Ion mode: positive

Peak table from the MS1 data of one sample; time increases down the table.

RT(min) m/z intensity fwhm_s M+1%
14.80 434.371 4.3e1 12 -
14.81 646.608 4.9e1 11 -
14.81 485.477 3.7e1 4 -
14.81 391.283 3.2e1 8 -
14.81 467.433 1.0e2 21 -
14.81 534.487 1.0e2 17 -
14.81 532.479 9.9e1 5 -
14.81 576.529 9.8e1 15 -
14.81 596.599 5.4e1 6 -
14.81 485.378 5.0e1 5 -
14.81 591.553 4.6e1 5 -
14.81 411.361 4.5e1 7 -
14.81 420.350 4.0e1 8 -
14.81 457.443 3.4e1 7 -
14.81 599.486 3.2e1 4 -
14.82 552.532 1.1e2 9 48
14.82 488.418 7.7e1 4 -
14.82 505.450 7.2e1 12 -
14.82 477.409 5.8e1 10 -
14.82 540.540 5.6e1 8 -
14.82 144.987 4.7e1 6 -
14.82 686.498 4.0e1 3 -
14.82 672.511 3.6e1 3 -
14.83 516.447 7.8e1 5 -
14.83 594.583 7.1e1 3 -
14.83 512.503 6.8e1 7 -
14.83 380.325 4.8e1 8 -
14.83 394.336 4.8e1 5 -
14.83 449.383 3.9e1 9 -
14.84 584.478 6.7e1 8 -
14.84 632.587 5.1e1 4 -
14.84 605.566 4.0e1 11 -
14.84 501.414 3.3e1 5 -
14.85 498.394 7.6e1 11 -
14.85 422.362 6.2e1 15 -
14.85 551.515 5.7e1 4 -
14.85 428.417 5.6e1 7 -
14.85 414.407 4.6e1 4 -
14.85 648.628 4.1e1 10 -
14.85 619.580 3.7e1 3 -
14.86 495.459 9.3e1 4 -
14.86 467.426 9.2e1 5 -
14.86 551.523 5.7e1 4 -
14.86 537.502 5.6e1 2 -
14.86 527.424 5.5e1 4 -
14.86 486.401 4.9e1 5 -
14.86 475.398 4.5e1 9 -
14.86 605.557 4.1e1 5 -
14.86 286.903 3.6e1 7 -
14.86 635.622 3.4e1 8 -
14.86 447.355 3.2e1 5 -
14.87 522.492 1.1e2 20 -
14.87 524.502 1.0e2 3 -
14.87 556.446 8.6e1 3 -
14.87 571.456 5.7e1 2 -
14.87 563.514 5.4e1 16 -
14.87 435.357 4.3e1 7 -
14.87 433.342 3.6e1 11 -
14.87 588.533 7.6e1 15 60
14.87 455.427 7.3e1 14 -
14.87 503.425 5.5e1 7 -
14.87 607.584 4.5e1 6 -
14.87 441.414 4.3e1 4 -
14.87 241.883 3.3e1 7 -
14.88 505.442 7.1e1 3 -
14.88 366.312 5.7e1 6 -
14.88 443.327 4.7e1 7 -
14.88 245.879 4.7e1 11 -
14.88 427.389 4.1e1 4 -
14.89 620.594 7.2e1 19 -
14.89 535.496 6.1e1 10 -
14.89 543.455 5.2e1 7 -
14.89 434.364 5.0e1 10 -
14.89 638.627 4.5e1 6 -
14.89 379.302 4.4e1 19 -
14.89 158.964 4.0e1 8 -
14.89 515.425 3.5e1 4 -
14.89 149.023 3.5e1 4 -
14.89 569.571 3.4e1 7 -
14.90 580.567 8.8e1 15 -
14.90 632.598 6.8e1 10 -
14.90 595.598 4.1e1 8 -
14.91 576.526 9.8e1 5 -
14.91 469.448 8.3e1 19 -
14.91 453.416 6.8e1 7 -
14.91 659.496 5.0e1 9 -
14.91 421.346 5.0e1 4 -
14.91 411.356 4.7e1 5 -
14.91 437.378 4.5e1 8 -
14.92 524.509 1.1e2 2 -
14.92 592.569 1.1e2 4 -
14.92 488.411 8.3e1 7 -
14.92 497.474 6.6e1 3 -
14.92 512.501 6.4e1 4 -
14.92 421.352 4.3e1 8 -
14.92 559.490 4.1e1 7 -
14.92 623.622 3.9e1 5 -
14.92 398.369 3.3e1 4 -
14.92 533.480 8.5e1 6 -
14.92 650.640 5.2e1 15 -
14.92 553.537 4.9e1 4 -
14.92 790.566 4.2e1 14 -
14.92 513.415 4.1e1 3 -
14.92 703.508 3.4e1 6 -
14.92 156.994 3.2e1 14 -
14.93 618.578 7.3e1 22 -
14.93 616.563 7.1e1 11 -
14.93 512.509 6.3e1 6 -
14.93 549.509 6.0e1 23 -
14.93 463.401 5.2e1 7 -
14.93 446.362 4.4e1 7 -
14.94 526.424 1.2e2 3 -
14.94 540.429 5.6e1 6 -
14.94 637.640 4.3e1 6 -
14.94 141.958 3.5e1 4 -
14.94 657.589 3.4e1 6 -
14.94 224.991 3.2e1 11 -
14.95 490.425 1.4e2 5 -
14.95 530.460 1.1e2 10 -
14.95 514.434 7.4e1 18 -
14.95 531.462 6.4e1 7 -
14.95 422.367 6.2e1 3 -
14.95 420.355 3.2e1 7 -
14.96 410.350 1.0e2 23 -
14.96 500.410 5.3e1 19 -
14.96 485.370 4.9e1 4 -
14.96 674.641 3.8e1 7 -
14.96 635.610 3.8e1 8 -
14.97 465.409 8.1e1 11 -
14.97 455.433 7.5e1 11 -
14.97 512.400 7.1e1 5 -
14.97 684.601 3.7e1 3 -
14.98 502.428 1.0e2 24 -
14.98 602.548 7.6e1 18 -
14.98 529.424 7.1e1 4 -
14.98 401.283 5.8e1 10 -
14.98 499.390 4.0e1 6 -
14.98 672.628 3.7e1 9 -
14.98 647.606 3.6e1 8 -
14.98 658.605 3.6e1 7 -
14.98 660.456 3.3e1 5 -
14.98 566.547 1.5e2 15 47
14.98 573.494 6.3e1 5 -
14.98 477.411 6.3e1 4 -
14.98 448.381 6.3e1 27 -
14.98 439.396 6.2e1 23 -
14.98 503.431 5.9e1 7 -
14.98 648.626 5.8e1 5 -
14.98 145.957 4.3e1 18 -
14.98 664.652 4.0e1 9 -
14.98 397.344 3.5e1 6 -
14.98 431.323 3.2e1 3 -
14.99 470.461 1.2e2 15 -
14.99 702.524 7.7e1 10 -
14.99 561.493 6.4e1 4 -
14.99 460.377 4.6e1 9 -
14.99 670.591 4.4e1 3 -
14.99 409.349 4.1e1 10 -
14.99 414.398 3.9e1 5 -
14.99 583.580 3.3e1 5 -
15.00 618.585 8.6e1 9 -
15.00 511.485 7.4e1 4 -
15.00 584.481 7.3e1 6 -
15.00 366.316 6.1e1 10 -
15.00 445.319 5.3e1 6 -
15.01 464.415 1.4e2 48 -
15.01 570.453 1.4e2 16 -
15.01 530.454 1.2e2 4 -
15.01 632.597 8.2e1 6 -
15.01 660.615 5.8e1 13 -
15.01 380.327 5.7e1 7 -
15.01 515.416 4.8e1 8 -
15.01 435.363 4.7e1 11 -
15.01 500.500 3.4e1 3 -
15.02 562.514 1.3e2 5 -
15.02 467.433 1.0e2 7 -
15.02 442.430 9.2e1 30 -
15.02 408.354 9.1e1 19 -
15.02 457.443 4.9e1 5 -
15.02 609.591 4.5e1 6 -
15.02 716.536 3.4e1 3 -
15.02 183.968 3.2e1 5 -
15.03 526.429 1.2e2 5 -
15.03 223.988 1.2e2 37 -
15.03 456.446 1.1e2 23 -
15.03 523.490 8.9e1 11 -
15.03 453.410 8.0e1 6 -
15.03 465.413 7.8e1 4 -
15.03 632.587 7.3e1 6 -
15.03 621.604 5.8e1 8 -
15.03 379.304 5.0e1 6 -
15.03 460.384 4.8e1 8 -
15.03 760.553 3.6e1 6 -
15.03 661.629 3.5e1 8 -
15.03 663.640 3.4e1 14 -
15.03 149.954 3.2e1 11 -
15.03 540.533 7.4e1 10 -
15.03 612.525 6.0e1 9 -
15.03 461.380 4.4e1 9 -
15.03 569.449 3.3e1 5 -
